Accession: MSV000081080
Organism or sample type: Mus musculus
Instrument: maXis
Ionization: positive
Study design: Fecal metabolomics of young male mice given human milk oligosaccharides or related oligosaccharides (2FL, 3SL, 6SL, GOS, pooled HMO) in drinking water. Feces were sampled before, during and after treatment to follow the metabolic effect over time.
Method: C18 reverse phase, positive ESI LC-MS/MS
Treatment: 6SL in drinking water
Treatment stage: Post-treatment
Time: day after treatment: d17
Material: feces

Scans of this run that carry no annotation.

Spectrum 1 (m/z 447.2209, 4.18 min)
peak_list = [(447.2217, 90), (445.2585, 18), (387.0790, 38), (376.2022, 20), (375.2003, 100), (369.1931, 14), (369.0651, 30), (333.1726, 14), (324.1448, 14), (317.1927, 32), (253.0917, 16), (211.0767, 14), (209.1362, 15), (183.1195, 10), (159.1202, 15), (151.1110, 13), (146.0262, 12), (120.0800, 15)]

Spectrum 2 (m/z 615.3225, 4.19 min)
peak_list = [(615.3218, 88), (613.3133, 100), (612.3125, 100), (537.3954, 8), (520.3853, 10), (519.3842, 27), (501.3736, 20), (492.2513, 18), (491.2435, 25), (490.2355, 31), (483.3640, 13), (367.1651, 12), (366.1574, 33), (365.1531, 39), (325.1557, 14), (313.1578, 13), (202.0862, 24), (190.0865, 10)]

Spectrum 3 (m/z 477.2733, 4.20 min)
peak_list = [(477.2741, 100), (475.2837, 7), (419.2689, 5), (407.2560, 5), (406.2550, 20), (405.2505, 86), (387.0812, 4), (369.2007, 5), (369.0624, 4), (351.1906, 7), (347.2097, 4), (325.1507, 4), (319.1915, 4), (315.1508, 4), (301.2158, 4), (180.1036, 4), (170.0863, 5), (86.1012, 4)]

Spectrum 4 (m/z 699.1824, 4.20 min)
peak_list = [(697.3702, 7), (431.1432, 7), (405.0858, 9), (397.2511, 7), (389.1750, 7), (388.0847, 21), (387.0804, 70), (373.1575, 9), (373.0692, 7), (370.0714, 30), (369.2321, 7), (369.0687, 100), (261.1609, 7), (257.1266, 8), (206.1178, 8), (169.1038, 8), (120.0810, 12), (105.0716, 8)]

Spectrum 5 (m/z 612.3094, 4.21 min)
peak_list = [(612.3092, 100), (492.2499, 4), (491.2432, 5), (490.2360, 6), (367.1585, 3), (366.1559, 5), (365.1494, 18), (351.1587, 3), (325.1575, 4), (323.1612, 5), (321.1600, 3), (311.1773, 3), (263.1399, 5), (210.0785, 8), (202.0844, 5), (180.1056, 3), (120.0811, 5), (116.0718, 4)]

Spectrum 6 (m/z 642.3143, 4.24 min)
peak_list = [(642.3148, 100), (639.3585, 2), (627.2844, 3), (565.3956, 3), (547.3820, 3), (442.2017, 2), (435.1485, 2), (432.2753, 2), (420.1987, 2), (406.1317, 3), (368.1911, 2), (349.1408, 2), (302.1859, 2), (245.1125, 2), (229.1533, 2), (187.1460, 2), (169.1309, 2), (159.1164, 2)]

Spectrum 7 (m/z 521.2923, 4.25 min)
peak_list = [(521.2941, 100), (519.3265, 5), (519.2962, 4), (518.2866, 3), (451.2789, 4), (450.2746, 16), (449.2722, 80), (425.2266, 3), (378.1516, 18), (263.1424, 3), (244.0990, 4), (243.0865, 8), (187.1484, 3), (177.0543, 3), (147.1179, 4), (125.0949, 3), (110.0734, 3), (107.0502, 4)]

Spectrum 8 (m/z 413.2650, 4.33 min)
peak_list = [(413.2613, 100), (411.2337, 41), (393.2252, 23), (377.2810, 34), (349.2318, 25), (342.2441, 20), (335.2177, 36), (284.1482, 18), (271.1704, 23), (263.1720, 18), (213.1625, 23), (211.1494, 18), (197.0620, 18), (196.1255, 22), (188.1534, 19), (149.1337, 20), (123.1167, 18), (116.0709, 18)]

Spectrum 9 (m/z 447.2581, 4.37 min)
peak_list = [(447.2575, 81), (377.2392, 3), (376.2382, 22), (375.2358, 100), (317.1968, 4)]

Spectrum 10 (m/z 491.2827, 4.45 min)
peak_list = [(491.2830, 100), (489.3145, 5), (421.2646, 5), (420.2661, 19), (419.2622, 86), (369.1947, 4), (351.1849, 5), (333.1709, 3), (130.0858, 3), (84.0789, 4)]

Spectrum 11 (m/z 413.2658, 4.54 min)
peak_list = [(413.2653, 100), (411.2339, 5), (371.2346, 6), (368.2511, 6), (335.2127, 5), (329.2071, 6), (277.2167, 7), (205.1308, 5), (175.1475, 6), (173.1316, 5), (159.1154, 5), (153.0983, 5), (147.1152, 6), (145.1017, 6), (133.1008, 10), (121.0660, 7), (120.0798, 6), (105.0679, 6)]

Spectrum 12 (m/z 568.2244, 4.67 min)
peak_list = [(546.2104, 12), (545.2085, 31), (529.2025, 7), (528.2015, 26), (527.1984, 100), (510.1921, 7), (509.1879, 26), (491.1767, 12), (465.2505, 12), (448.2446, 17), (447.2405, 43), (430.2342, 17), (429.2309, 57), (412.2234, 16), (411.2208, 58), (394.2144, 8), (393.2098, 27), (355.2646, 7)]

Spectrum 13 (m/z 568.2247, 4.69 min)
peak_list = [(546.2119, 14), (545.2076, 42), (529.2007, 13), (528.2009, 34), (527.1981, 100), (510.1913, 13), (509.1874, 41), (491.1785, 18), (469.2978, 7), (465.2511, 12), (448.2440, 10), (447.2405, 63), (430.2341, 18), (429.2303, 82), (412.2232, 25), (411.2204, 76), (393.2095, 34), (355.2627, 11)]

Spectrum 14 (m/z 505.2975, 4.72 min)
peak_list = [(505.2983, 100), (447.2373, 3), (435.2817, 3), (434.2804, 21), (433.2769, 79), (411.2467, 4), (375.2346, 3), (373.2729, 4), (356.2674, 3), (355.2625, 8), (185.1299, 3), (175.1081, 2), (159.1165, 3)]

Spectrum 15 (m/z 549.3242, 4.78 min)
peak_list = [(549.3236, 100), (547.3578, 10), (546.3238, 3), (530.3571, 2), (529.2134, 2), (509.1862, 2), (498.2913, 2), (491.3200, 2), (479.3078, 2), (478.3071, 14), (477.3024, 51), (413.2670, 2), (411.2223, 2), (381.3155, 2), (356.2656, 3), (355.2608, 5), (229.1322, 2), (177.0533, 2)]

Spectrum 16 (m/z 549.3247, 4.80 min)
peak_list = [(549.3249, 100), (547.3585, 11), (529.3502, 3), (528.2061, 3), (511.2116, 2), (492.3203, 2), (491.3197, 2), (479.3069, 4), (478.3099, 9), (477.3025, 44), (419.2635, 3), (355.2646, 5), (317.1608, 2), (247.1717, 2), (161.1305, 2), (135.1137, 2), (123.1144, 2), (105.0695, 2)]

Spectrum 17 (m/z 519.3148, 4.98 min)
peak_list = [(519.3149, 100), (449.2980, 5), (448.2964, 21), (447.2939, 76), (328.2026, 3)]

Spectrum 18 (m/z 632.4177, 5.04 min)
peak_list = [(632.4164, 58), (483.2676, 44), (466.3304, 24), (465.2560, 72), (463.2386, 28), (448.2457, 33), (447.2451, 100), (446.2818, 32), (431.2786, 34), (429.2347, 56), (411.2243, 30), (391.3017, 26), (373.2737, 45), (356.2693, 47), (355.2661, 98), (187.1498, 27), (159.1189, 33), (154.9365, 23)]

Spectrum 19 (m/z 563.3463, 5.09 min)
peak_list = [(563.3463, 100), (561.3449, 8), (545.3496, 3), (519.2665, 3), (503.2998, 3), (493.3373, 4), (492.3270, 14), (491.3237, 52), (444.2028, 2), (401.2032, 3), (390.2609, 2), (347.1764, 2), (327.1298, 3), (181.0566, 2), (179.1530, 2), (175.0761, 2), (145.1039, 2), (133.1021, 2)]

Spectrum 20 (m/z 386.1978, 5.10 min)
peak_list = [(386.1973, 100), (308.2698, 16), (275.2036, 17), (211.1502, 13), (197.1367, 15), (195.1393, 18), (185.1001, 21), (175.1145, 14), (173.1365, 14), (171.1225, 15), (163.1166, 14), (161.1351, 15), (157.1049, 29), (143.0851, 20), (133.1010, 16), (131.0886, 16), (121.1002, 15), (95.0866, 14)]

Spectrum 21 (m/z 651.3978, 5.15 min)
peak_list = [(651.3967, 100), (649.3605, 3), (585.2418, 7), (580.3765, 6), (579.3745, 19), (568.2424, 3), (567.2333, 7), (529.2159, 3), (512.2053, 4), (493.1927, 3), (488.2869, 4), (487.2768, 15), (469.2614, 3), (431.2801, 3), (429.2589, 3), (413.2441, 3), (355.2671, 3), (337.2397, 3)]

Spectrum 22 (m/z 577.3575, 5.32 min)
peak_list = [(577.3578, 100), (507.3428, 3), (506.3388, 12), (505.3359, 50), (289.1924, 3), (142.9393, 2)]

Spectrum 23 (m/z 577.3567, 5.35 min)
peak_list = [(577.3567, 100), (507.3405, 3), (506.3383, 11), (505.3358, 51)]

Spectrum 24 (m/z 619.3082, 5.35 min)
peak_list = [(619.3090, 77), (558.0137, 26), (550.3644, 34), (549.3600, 65), (540.0075, 100), (522.2541, 24), (477.9897, 53), (475.9967, 30), (455.9888, 29), (415.9727, 16), (413.9837, 21), (393.9684, 30), (373.9594, 13), (331.9555, 28), (313.1519, 12), (292.9239, 13), (289.9399, 22), (230.0412, 45)]

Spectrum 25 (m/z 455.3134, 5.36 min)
peak_list = [(455.3140, 100), (453.2535, 29), (357.2839, 34), (353.1994, 57), (264.1456, 30), (201.1636, 33), (199.1485, 44), (195.1157, 30), (187.1466, 40), (161.1354, 42), (159.1165, 48), (149.1291, 30), (149.0969, 66), (147.1176, 34), (145.1028, 40), (143.0870, 41), (133.1016, 49), (121.1017, 67)]

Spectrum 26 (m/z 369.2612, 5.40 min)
peak_list = [(369.2594, 100), (367.2937, 4), (367.2399, 6), (353.2542, 4), (281.1931, 4), (227.1766, 4), (211.1447, 5), (209.1359, 4), (197.1334, 6), (195.1362, 3), (157.1011, 5), (151.1155, 4), (147.1208, 4), (145.1001, 5), (133.0999, 7), (129.0668, 4), (107.0826, 5), (91.0534, 8)]

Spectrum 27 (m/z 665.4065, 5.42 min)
peak_list = [(665.4064, 100), (663.4501, 3), (607.4054, 5), (599.2612, 3), (594.3857, 3), (593.3867, 18), (587.2468, 3), (569.2490, 4), (495.3179, 3), (489.2873, 3), (471.2758, 6), (449.2573, 3), (367.2420, 5), (277.2188, 4), (253.1730, 3), (147.0470, 3), (139.1093, 3), (125.0942, 3)]

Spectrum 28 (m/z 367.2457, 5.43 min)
peak_list = [(367.2444, 100), (365.2687, 10), (365.2319, 8), (334.3127, 5), (276.0997, 5), (255.1480, 6), (219.1182, 4), (217.1218, 5), (212.0663, 6), (182.0846, 4), (175.1453, 7), (174.1260, 5), (152.0687, 4), (148.0851, 5), (145.0976, 6), (135.1186, 7), (127.1147, 5), (95.0943, 6)]

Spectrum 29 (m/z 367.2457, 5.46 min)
peak_list = [(367.2456, 100), (365.2641, 21), (334.3090, 10), (279.1306, 9), (243.0899, 7), (228.8993, 7), (220.1525, 8), (219.2214, 7), (211.1217, 8), (205.1243, 7), (197.0187, 7), (169.1057, 7), (159.1182, 10), (149.0587, 11), (145.1049, 10), (137.0620, 11), (133.0998, 10), (107.0816, 7)]

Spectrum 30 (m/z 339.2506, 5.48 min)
peak_list = [(339.2459, 100), (337.2376, 16), (282.0308, 29), (264.0182, 18), (253.0941, 19), (240.0515, 16), (228.0481, 40), (183.1175, 31), (180.1069, 33), (175.0952, 15), (163.0870, 14), (151.0578, 15), (149.1386, 20), (147.0591, 18), (124.0758, 24), (119.0827, 29), (105.0729, 38), (93.0672, 15)]
